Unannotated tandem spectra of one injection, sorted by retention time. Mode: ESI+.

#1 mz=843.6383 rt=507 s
# m/z	Intensity
355.2639	62
357.2793	118
395.2948	42
397.3122	999
398.3150	295
399.3178	48
413.3062	47
415.3225	598
416.3245	178

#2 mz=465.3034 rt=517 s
# m/z	Intensity
107.0851	179
120.0821	121
123.1207	232
131.0862	135
133.1022	184
135.1187	220
147.1186	124
149.1324	157
159.1151	228
161.1322	299
171.1146	180
173.0975	144
201.1655	144
203.1774	201
213.1637	131
215.1796	319
245.2240	125
247.1690	142
255.2128	144
269.1881	152
299.2552	121
303.1698	165
397.3113	999
398.3141	205
413.3024	169
414.3137	164
415.3192	178
465.2989	242

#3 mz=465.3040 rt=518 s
# m/z	Intensity
105.0674	162
107.0839	196
109.1010	179
120.0864	157
133.1043	234
135.1158	180
137.1357	119
145.1000	255
147.1160	291
149.1333	149
161.1344	226
189.1672	369
201.1677	156
203.1794	133
213.1677	143
215.1803	290
216.1836	123
243.2084	135
256.2203	142
257.2292	122
287.2013	177
353.2483	142
395.2939	133
397.3072	999
398.3134	209
415.3209	199
420.2264	121
465.3023	163

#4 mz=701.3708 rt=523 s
# m/z	Intensity
126.8528	41
271.1724	41
282.2755	43
301.1526	55
306.2740	59
317.2257	44
339.2469	62
340.2430	52
342.0986	40
343.1600	54
354.1853	42
362.2634	91
365.2678	58
373.2252	47
373.2596	40
385.2322	61
387.1984	44
391.2393	44
398.0558	42
399.1475	41
456.3156	41
459.2905	53
459.3458	78
463.0534	42
503.3304	43
539.3233	98
699.4045	44
701.3711	999

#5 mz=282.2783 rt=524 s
# m/z	Intensity
93.0695	96
109.1019	111
119.0851	168
123.1129	119
131.0807	193
133.0818	113
133.1017	178
135.1191	111
137.1320	142
139.1107	96
149.1316	172
154.1049	98
166.9927	105
169.0824	119
185.0273	105
187.1537	119
189.1590	110
192.1709	103
196.9480	110
202.9742	101
221.8612	136
227.1866	119
240.2647	98
251.0373	111
253.1075	106
261.1138	105
267.0703	98
282.2775	999

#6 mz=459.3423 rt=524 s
# m/z	Intensity
51.0662	86
107.0853	182
109.1029	73
139.1107	81
140.0687	189
142.0614	74
144.0808	146
147.1172	162
165.0880	106
185.1366	82
219.1702	118
225.0722	75
238.0269	81
280.0690	79
282.2976	74
284.2827	229
298.1754	118
305.0736	94
341.2279	74
355.1287	84
355.2229	92
375.1823	74
401.2149	98
419.2173	91
423.3303	116
456.4897	75
457.3322	136
459.3417	999

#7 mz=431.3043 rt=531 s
# m/z	Intensity
107.0842	94
112.0276	999
121.1026	152
131.0014	236
131.0849	149
133.1011	114
145.0997	135
147.1166	131
149.0136	102
157.0998	265
159.1159	89
171.1130	105
173.1365	120
175.1127	101
203.1112	452
223.0474	635
239.1298	135
253.1954	646
254.1974	164
257.1418	171
271.2037	778
272.2085	102
275.1521	211
294.1959	291
294.6989	215
331.1765	183
349.1848	203
413.3021	126

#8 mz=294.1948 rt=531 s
# m/z	Intensity
58.8980	100
95.0822	222
106.0250	116
109.1025	119
112.0282	488
121.0374	100
121.0659	105
126.1507	97
130.8349	105
130.9999	801
132.0116	97
134.9932	139
137.0667	102
147.0802	103
149.0107	327
151.1111	300
172.1203	102
176.0459	102
223.0476	308
224.0518	130
227.0387	146
236.1323	103
239.1310	340
240.1322	118
257.1419	678
257.2119	149
275.1530	999
276.1519	177

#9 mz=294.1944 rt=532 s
# m/z	Intensity
84.0140	90
95.0533	90
109.1023	186
111.0821	116
112.0279	450
112.1531	93
112.9908	131
115.0556	101
116.0621	90
121.8699	97
122.0653	96
131.0015	999
149.0126	163
151.1080	119
161.1045	104
162.0921	99
167.0723	161
206.1269	96
223.0493	513
239.1315	476
240.1345	175
245.0485	93
248.1449	96
257.1422	368
257.2213	107
258.1456	133
275.1517	572
276.1511	272

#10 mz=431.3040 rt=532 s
# m/z	Intensity
103.0235	103
112.0271	533
121.1001	169
131.0013	148
133.0996	134
147.1158	225
148.0608	99
157.1005	561
159.1162	171
163.1099	169
197.1277	156
203.1119	541
223.0475	358
239.1295	139
253.1933	799
254.1994	156
257.1384	147
269.1891	116
271.2047	999
272.2069	155
275.1544	193
294.1913	216
313.1666	100
331.1790	266
349.1898	300
355.2568	131
413.3027	279
431.3074	106

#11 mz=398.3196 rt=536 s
# m/z	Intensity
100.0761	406
105.0693	347
128.1084	208
133.1048	299
135.1201	249
144.1011	253
145.1019	356
149.1309	417
159.1160	297
161.1304	445
163.1474	237
189.1652	203
197.1250	262
199.1475	244
213.1655	280
227.1782	297
237.2187	212
239.1308	324
257.1447	274
284.2538	370
336.1902	262
353.2021	214
354.2049	212
357.2019	212
365.2861	545
383.2927	276
383.3335	497
398.3244	999

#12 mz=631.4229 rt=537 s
# m/z	Intensity
263.1348	72
266.1420	52
275.1534	53
281.1393	124
306.2765	51
315.1894	47
319.2222	75
333.2014	41
335.1884	999
336.1912	232
336.2472	43
338.2301	78
347.1691	361
347.6718	60
348.1719	59
350.2270	47
353.1977	668
353.2511	47
354.2022	328
356.1751	50
356.6885	42
357.1892	54
359.1724	44

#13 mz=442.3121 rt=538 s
# m/z	Intensity
112.0316	129
123.1142	152
130.9999	160
146.9727	159
149.0110	296
159.1144	176
165.0906	177
183.1733	152
201.1784	123
203.1092	253
223.0482	225
239.1318	279
255.1026	182
257.1401	740
257.2082	358
258.1453	219
258.2170	114
273.1095	118
275.1527	999
278.1792	126
279.2335	124
293.1672	120
294.1965	126
318.1792	114
331.1756	212
335.1856	247
349.1847	113
353.1977	117

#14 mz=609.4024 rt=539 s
# m/z	Intensity
79.8721	88
95.0894	108
129.1080	86
140.0663	93
201.1683	86
239.1349	109
263.1310	211
275.1522	135
281.1408	370
293.1588	123
294.1859	127
297.2016	140
304.9446	88
312.1584	87
317.1784	97
319.2217	188
331.1848	121
333.2029	270
335.1873	999
336.1897	242
337.1874	148
337.2383	90
338.2144	111
347.1973	86
349.1868	163
353.1960	791
354.2035	140
414.3015	86

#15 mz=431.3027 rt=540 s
# m/z	Intensity
95.0849	75
109.0994	127
112.0274	694
121.0312	82
131.0005	505
149.0118	256
167.0240	86
183.1736	107
203.1107	930
212.1172	177
223.0480	833
239.1306	268
253.1959	146
257.1407	358
257.2118	131
269.1893	117
271.2060	100
272.2094	85
275.1506	579
293.1590	115
294.1931	999
294.6962	216
295.1960	132
313.1700	145
331.1779	808
332.1830	110
349.1889	447
350.1915	136

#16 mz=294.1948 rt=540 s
# m/z	Intensity
66.9382	71
83.0202	70
95.0872	102
98.9756	192
100.9919	67
111.0171	74
111.0473	115
112.0280	103
112.9906	192
130.9999	610
131.0228	81
132.0032	104
135.1141	103
149.0118	357
151.1100	85
183.1760	107
203.9265	67
208.0460	87
223.0480	210
239.1307	597
240.1309	84
257.1414	680
257.2036	183
258.1492	84
275.1518	999
275.2098	68
276.1528	102
277.1552	109

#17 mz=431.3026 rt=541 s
# m/z	Intensity
112.0270	621
119.0832	140
121.0320	125
131.0015	826
133.1017	146
134.9973	169
135.1175	135
149.0115	443
183.1727	129
203.1105	891
212.1169	264
223.0483	877
239.1300	536
253.1937	322
257.1424	466
257.2085	218
269.1889	210
271.2025	429
275.1512	849
276.1564	135
293.1645	165
294.1944	652
294.6937	206
295.1967	135
331.1780	999
332.1815	180
349.1879	409
350.1880	135

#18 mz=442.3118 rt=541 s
# m/z	Intensity
107.0848	216
109.0996	137
112.0310	187
135.1171	155
149.1290	163
158.0891	172
164.9856	181
165.0887	435
175.1160	169
177.1300	136
183.1740	163
184.1737	163
227.0875	198
239.1304	582
240.1408	169
257.1403	999
257.2076	241
258.1413	158
275.1528	763
276.1562	134
279.2430	178
281.1370	152
293.1637	361
294.1896	175
331.1827	275
349.1429	154
439.3579	314
440.3615	172

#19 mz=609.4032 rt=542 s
# m/z	Intensity
200.0479	79
225.0785	66
242.0486	61
243.0904	83
254.1456	62
257.2054	97
261.1026	80
281.1384	140
285.2467	73
295.1972	79
316.1332	74
316.1642	72
317.1790	83
319.2208	132
325.1265	63
333.2090	73
335.1252	88
335.1867	999
336.1929	201
337.2272	76
343.1579	65
343.2205	63
353.1975	668
353.2485	67
354.1987	119
388.2535	72
497.3497	85
607.3648	68

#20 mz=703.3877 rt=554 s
# m/z	Intensity
157.1007	93
159.1222	79
279.2298	69
287.1958	66
297.2001	62
330.2035	73
333.0849	67
353.1960	196
354.7951	67
355.2598	59
362.1700	127
365.2577	59
367.2852	123
373.1518	62
373.2663	64
379.3003	73
393.2497	80
397.3052	96
407.1795	155
408.1750	109
429.2527	104
431.2754	95
432.2818	89
493.1783	58
505.3433	64
507.2441	63
541.3324	62
703.3867	999

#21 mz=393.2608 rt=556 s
# m/z	Intensity
97.0303	123
117.0685	128
121.0633	264
145.0981	162
147.1132	111
158.0432	99
161.0939	131
161.1324	140
164.9965	102
183.8852	114
211.1508	99
213.1679	119
216.0648	114
241.1921	200
251.1757	118
253.0495	119
296.2296	128
307.1691	120
317.1724	112
329.1955	110
331.1343	107
333.1461	427
334.1533	111
335.1883	201
337.2494	129
351.1690	146
355.2576	226
393.2613	999

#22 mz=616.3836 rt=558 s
# m/z	Intensity
119.0884	47
168.0989	89
186.1126	42
188.1231	44
245.1537	56
299.1998	72
301.2132	134
319.2224	999
320.2290	242
322.2256	48
322.2704	141
335.1832	71
341.2043	94
353.2000	44
393.2372	61
534.3584	249
535.3613	70
552.3639	87
580.3633	228
581.3656	112
598.3774	164
599.3793	42
616.3839	113

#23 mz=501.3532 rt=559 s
# m/z	Intensity
129.1037	24
136.9365	27
152.0391	24
166.0845	25
173.1335	25
182.0998	23
192.0992	28
195.0050	30
217.2020	26
263.0734	25
289.1496	27
293.1771	34
295.2213	26
339.2968	24
340.3544	27
377.2216	24
386.1260	26
396.3759	28
413.2644	81
441.3255	30
445.2164	27
469.3364	29
476.8723	24
483.3488	25
496.2159	28
498.3564	38
499.3757	243
501.3537	999

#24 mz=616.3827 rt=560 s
# m/z	Intensity
126.0881	127
140.0664	221
171.1254	113
186.1122	136
299.1975	206
301.2127	313
311.1909	123
313.2266	143
319.2238	999
319.2736	135
320.2245	353
321.2390	212
322.2712	224
335.1905	113
337.2174	116
342.2051	116
343.1942	113
351.2373	111
393.2350	124
516.3462	189
534.3553	523
552.3624	197
570.3815	152
580.3648	438
581.3706	186
598.3745	505
599.3797	156
616.3760	255

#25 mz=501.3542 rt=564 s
# m/z	Intensity
96.0889	33
129.1037	26
131.0784	43
133.1030	28
151.0752	26
151.1117	27
159.1199	30
177.1674	27
180.1364	31
187.1478	41
195.0020	79
209.1372	29
231.0711	27
257.0760	26
331.2159	26
335.0034	26
380.3306	41
411.7023	29
415.1539	27
425.3532	38
430.6663	27
450.4748	26
469.3622	113
470.3703	31
471.3760	55
483.3475	28
499.3748	472
501.3539	999

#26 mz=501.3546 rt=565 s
# m/z	Intensity
104.1058	37
133.1024	46
135.0842	35
147.1178	31
156.1362	35
180.9162	36
193.0343	37
194.1227	31
195.0060	43
224.0278	38
231.1768	32
251.1318	36
253.1980	34
304.0883	38
313.2765	62
340.3142	31
347.2479	37
349.2125	35
353.1088	31
363.7888	33
374.1512	33
423.0645	43
442.2269	33
469.3594	113
470.3727	57
471.3731	36
499.3752	502
501.3535	999

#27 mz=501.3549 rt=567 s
# m/z	Intensity
100.0751	17
107.0828	21
119.0815	13
128.1142	14
180.1818	15
187.1501	14
199.1159	14
200.1551	15
201.0306	18
203.1717	18
221.1838	18
224.1618	13
313.2720	18
345.1852	22
358.2111	14
379.1586	15
383.2063	15
388.1993	13
403.6794	14
423.3714	19
455.2675	14
466.2972	18
469.3719	44
483.3343	19
498.3658	19
499.3734	183
499.4558	14
501.3547	999

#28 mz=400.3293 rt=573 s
# m/z	Intensity
95.0868	494
98.9825	188
101.0879	228
109.1019	172
121.0667	545
128.0130	188
135.1168	274
144.1005	243
147.1135	200
149.1196	175
159.1163	243
161.1309	256
173.0916	175
189.1628	216
209.1317	221
227.0657	175
239.2365	330
255.2103	188
259.1679	195
283.2573	213
316.9782	195
324.1422	208
334.0111	172
337.2012	322
341.2658	999
342.2675	223
347.2691	236
363.3016	243

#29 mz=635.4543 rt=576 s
# m/z	Intensity
243.0908	77
261.0991	89
317.2078	76
319.1924	122
321.2423	43
337.2042	787
338.2091	230
344.2558	50
355.2149	999
356.2198	151
357.2182	54
373.2220	65
635.4565	58

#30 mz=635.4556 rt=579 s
# m/z	Intensity
225.0783	57
243.0900	79
261.0991	90
319.1935	82
337.2042	669
338.2074	204
339.1945	48
355.2154	999
356.2185	213
357.2177	41
373.2257	69
635.4517	126

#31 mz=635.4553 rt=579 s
# m/z	Intensity
177.1106	44
225.0791	46
243.0899	83
261.1006	133
317.2065	45
319.1934	119
335.1646	43
337.2054	765
338.2071	195
339.1982	42
353.1766	55
355.2152	999
356.2176	236
357.2166	50
373.2244	101
635.4484	70

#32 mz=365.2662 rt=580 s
# m/z	Intensity
80.0055	76
93.0705	64
134.0905	63
137.1297	59
140.8416	69
145.0982	61
149.0224	62
163.1500	71
188.1471	64
197.0987	70
207.0641	66
209.0971	76
231.1799	73
235.0402	71
244.1098	66
260.1255	78
262.8705	67
263.1865	63
299.2069	60
308.2796	65
325.1986	94
337.2070	115
341.1802	64
345.2531	61
355.2187	107
363.2432	90
363.2925	88
365.2661	999

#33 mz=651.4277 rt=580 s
# m/z	Intensity
259.0640	57
333.1597	57
335.1652	760
336.1679	225
337.1694	44
351.1807	98
352.2475	56
353.1772	999
354.1787	218
355.1794	210
371.1845	49

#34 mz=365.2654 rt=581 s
# m/z	Intensity
70.0190	140
93.0599	92
114.0664	99
121.0977	94
124.1229	126
127.1082	108
128.9954	99
131.0853	92
135.1121	94
137.0576	98
152.1274	92
187.1505	114
195.0474	94
203.1726	91
208.9304	103
235.0981	98
238.1773	96
297.0413	106
297.2297	94
303.2087	94
315.1405	114
319.3110	118
323.1498	123
337.2031	143
337.2484	99
343.2431	101
363.2484	328
365.2686	999

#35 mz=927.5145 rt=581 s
# m/z	Intensity
345.1101	48
629.2640	421
630.2673	195
647.2755	999
648.2767	353
649.2789	124

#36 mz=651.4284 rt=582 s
# m/z	Intensity
147.1189	56
152.9695	43
187.0064	43
244.0912	45
251.7370	46
259.0658	47
284.0881	43
285.1248	45
327.2321	65
333.1656	70
333.2155	85
335.1661	887
336.1711	251
337.1692	70
344.2581	43
351.1800	147
352.1874	152
352.2499	46
353.1766	999
354.1797	300
355.1794	257
356.1756	50
357.1715	75
498.0999	43
551.3426	46
568.3454	46
604.3576	43
649.4048	56

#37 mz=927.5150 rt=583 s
# m/z	Intensity
506.1908	43
629.2627	437
630.2683	192
647.2753	999
648.2764	353
649.2787	75

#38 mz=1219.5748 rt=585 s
# m/z	Intensity
301.1563	66
325.1515	43
345.1153	57
506.1959	49
629.2653	466
630.2635	204
647.2737	999
648.2789	372
649.2822	119
650.2945	47
931.4277	52
1219.5717	551

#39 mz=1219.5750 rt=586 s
# m/z	Intensity
347.1204	58
629.2663	507
630.2695	71
645.2839	48
647.2732	999
648.2780	393
649.2750	45
650.2834	41
1219.5775	456

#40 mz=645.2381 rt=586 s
# m/z	Intensity
103.0391	445
133.0811	308
148.0341	289
165.0897	222
175.0969	301
180.0964	235
184.0715	228
199.2057	405
238.0669	235
243.2363	283
277.2156	222
321.2425	347
343.0819	341
343.2599	244
344.2526	999
345.2598	639
347.2505	326
349.1811	271
349.2291	262
351.1854	225
367.1977	244
373.1024	350
520.1546	259
521.1576	301
521.2587	238
582.6974	280
643.3917	259
643.4385	216

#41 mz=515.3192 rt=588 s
# m/z	Intensity
109.1029	112
125.0259	111
133.0819	111
133.1002	154
133.1163	109
140.0689	146
140.1348	102
175.1494	119
199.0177	104
217.0791	106
218.0816	236
249.1669	116
249.1891	116
258.2215	107
303.1710	107
318.1366	121
324.1420	112
335.2378	136
356.2175	161
391.1893	166
399.3216	149
399.8625	104
412.6992	106
450.1273	116
512.4841	161
513.2176	114
513.4842	106
515.3207	999

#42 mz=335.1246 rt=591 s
# m/z	Intensity
91.0554	205
139.0219	197
146.9921	185
151.0194	163
165.0373	274
170.9926	222
179.0539	204
180.1024	157
183.0117	176
205.0648	313
207.0806	506
214.1194	168
217.1269	171
229.1319	422
241.2708	168
251.0754	246
253.0892	400
255.1027	746
267.0708	164
271.0988	999
273.1144	949
273.1512	198
289.1570	217
291.1245	547
301.1541	253
319.1924	229
333.3244	173
335.1211	568

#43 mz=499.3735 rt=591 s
# m/z	Intensity
103.0437	33
141.0019	46
194.1257	34
239.1303	56
255.1042	98
257.1416	85
259.1428	30
271.0951	37
272.0997	30
273.1138	85
275.1520	119
291.1218	97
293.1607	38
299.1634	48
309.1295	48
317.1732	61
328.2941	30
367.3383	36
397.3104	30
439.3013	31
441.3114	45
455.3067	38
456.2983	34
469.3631	267
470.3681	88
497.2611	33
497.3518	77
499.3738	999

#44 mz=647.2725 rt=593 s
# m/z	Intensity
180.1008	286
301.1453	338
303.1653	222
321.2502	198
322.2406	385
328.1028	198
329.1280	283
333.1407	234
335.1244	383
335.1652	312
343.0679	243
345.1178	366
346.1102	217
347.1268	319
349.2754	215
351.1631	203
353.1689	255
355.0728	246
357.0942	234
359.1302	345
361.0852	283
465.2477	208
506.1881	328
520.1511	685
591.4066	203
629.2626	480
645.2371	999
647.2769	590

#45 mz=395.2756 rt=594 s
# m/z	Intensity
122.9871	48
125.0791	58
129.1013	50
149.0213	151
165.9871	51
187.0333	50
189.1652	67
203.0250	57
210.9722	52
227.1772	66
239.1327	60
249.1635	50
257.1424	67
267.1935	50
275.1504	109
308.1745	50
315.2283	61
319.1919	55
321.2137	50
335.1668	70
339.1827	54
346.3948	57
349.2350	72
350.2286	65
353.1749	131
354.8886	59
393.2635	93
395.2758	999

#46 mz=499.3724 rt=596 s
# m/z	Intensity
109.1008	80
124.0367	92
202.1904	52
215.0162	55
239.1315	112
251.0844	49
255.0992	73
257.1382	92
273.1094	95
275.1528	124
276.1549	63
277.1811	73
287.1419	53
291.1201	79
293.1682	56
301.1501	59
309.1454	71
317.1781	68
337.2023	54
407.4098	53
422.0469	54
429.7383	51
466.2925	64
469.3670	196
470.3605	65
483.3238	61
497.3602	177
499.3728	999

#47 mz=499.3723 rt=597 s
# m/z	Intensity
123.1217	74
124.0774	65
145.0981	64
147.0368	73
149.0272	64
163.1161	60
194.1267	60
239.1875	64
240.1414	61
257.1465	73
275.1529	175
291.1251	71
298.1761	79
314.2165	85
317.1772	65
319.2256	61
327.2843	200
337.1131	73
340.6736	61
366.1280	69
441.7964	60
465.2973	62
467.3598	66
469.3645	91
470.3664	75
497.3185	79
497.3596	151
499.3744	999

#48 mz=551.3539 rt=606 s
# m/z	Intensity
109.0983	78
119.0448	81
121.1053	89
135.1166	154
140.0688	84
142.0614	102
199.0653	86
201.0220	81
202.0916	116
202.1113	81
208.1208	87
250.1907	84
301.1439	239
302.1503	81
316.1927	100
325.2339	132
341.2046	163
343.9319	80
351.1643	133
356.2832	85
394.2537	95
409.8006	87
442.3689	81
459.8337	80
493.3552	84
521.4308	106
549.2439	79
551.3517	999

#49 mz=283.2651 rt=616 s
# m/z	Intensity
91.0538	251
93.0698	339
95.0856	412
96.0902	77
97.0643	334
97.1017	224
105.0693	103
107.0855	956
109.1002	495
111.0796	337
111.1160	104
121.1012	867
122.1036	83
123.1165	132
125.0974	222
135.1165	999
136.1194	82
139.1109	366
149.1318	637
150.1369	166
153.1270	334
163.1481	465
164.1502	77
167.1426	188
177.1629	286
181.1593	131
191.1787	241
247.2424	143

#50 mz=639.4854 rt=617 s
# m/z	Intensity
319.2233	65
321.2112	239
322.2080	49
339.2208	683
340.2241	230
341.2188	55
346.2705	183
357.2311	999
358.2347	221
359.2364	51
375.2401	278
376.2422	97
639.4899	159

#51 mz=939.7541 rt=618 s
# m/z	Intensity
339.2200	187
340.2231	41
357.2316	345
358.2339	88
375.2424	144
376.2422	40
639.4871	999
640.4894	342
641.4897	90

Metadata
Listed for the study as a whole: Homo sapiens, Rattus norvegicus
Instrument: maXis
Preparation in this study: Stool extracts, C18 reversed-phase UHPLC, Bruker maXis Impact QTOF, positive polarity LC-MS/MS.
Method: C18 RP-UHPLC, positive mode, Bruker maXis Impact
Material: stool
Dataset: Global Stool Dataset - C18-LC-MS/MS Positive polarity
